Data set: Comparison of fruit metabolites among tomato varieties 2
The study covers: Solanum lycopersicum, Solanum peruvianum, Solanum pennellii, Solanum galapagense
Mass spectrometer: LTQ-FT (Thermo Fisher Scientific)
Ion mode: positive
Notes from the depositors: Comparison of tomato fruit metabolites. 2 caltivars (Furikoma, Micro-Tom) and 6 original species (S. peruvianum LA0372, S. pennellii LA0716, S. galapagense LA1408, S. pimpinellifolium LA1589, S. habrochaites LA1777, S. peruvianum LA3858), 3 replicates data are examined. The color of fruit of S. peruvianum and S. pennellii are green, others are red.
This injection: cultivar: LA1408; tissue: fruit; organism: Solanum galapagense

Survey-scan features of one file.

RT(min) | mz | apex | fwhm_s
14.73 | 165.167 | 2.4e4 | 5
14.73 | 207.159 | 8.8e3 | 26
14.73 | 204.086 | 6.2e3 | 19
14.76 | 302.105 | 7.0e4 | 7
14.76 | 539.627 | 9.6e3 | 12
14.79 | 223.377 | 6.9e3 | 20
14.81 | 556.216 | 3.1e4 | 9
14.81 | 142.097 | 2.6e4 | 7
14.81 | 416.239 | 1.4e4 | 9
14.81 | 1495.773 | 1.1e4 | 17
14.81 | 143.118 | 9.1e3 | 17
14.87 | 810.877 | 1.0e4 | 42
14.90 | 248.149 | 5.1e4 | 9
14.90 | 204.087 | 6.5e3 | 27
14.90 | 609.239 | 5.5e3 | 30
14.93 | 195.088 | 1.6e4 | 39
14.93 | 359.749 | 8.0e3 | 7
14.93 | 199.029 | 6.7e3 | 30
14.96 | 540.612 | 4.1e4 | 79
14.96 | 236.184 | 4.0e4 | 34
14.96 | 239.211 | 9.2e3 | 8
14.96 | 1124.678 | 6.8e3 | 27
15.00 | 249.206 | 2.8e4 | 14
15.00 | 294.264 | 2.7e4 | 24
15.03 | 143.118 | 1.1e4 | 18
15.06 | 631.198 | 7.3e4 | 8
15.06 | 142.097 | 3.6e4 | 30
15.06 | 266.232 | 2.4e4 | 46
15.09 | 1103.700 | 1.3e4 | 30
15.09 | 224.186 | 1.1e4 | 21
15.13 | 541.281 | 1.3e4 | 41
15.16 | 822.302 | 4.3e4 | 10
15.16 | 609.290 | 2.6e4 | 156
15.16 | 294.264 | 2.1e4 | 17
15.19 | 198.185 | 1.4e4 | 12
15.23 | 142.097 | 3.5e4 | 27
15.23 | 195.088 | 1.4e4 | 28
15.26 | 292.212 | 2.3e4 | 9
15.29 | 1118.686 | 5.0e3 | 18
15.32 | 381.035 | 1.8e4 | 101
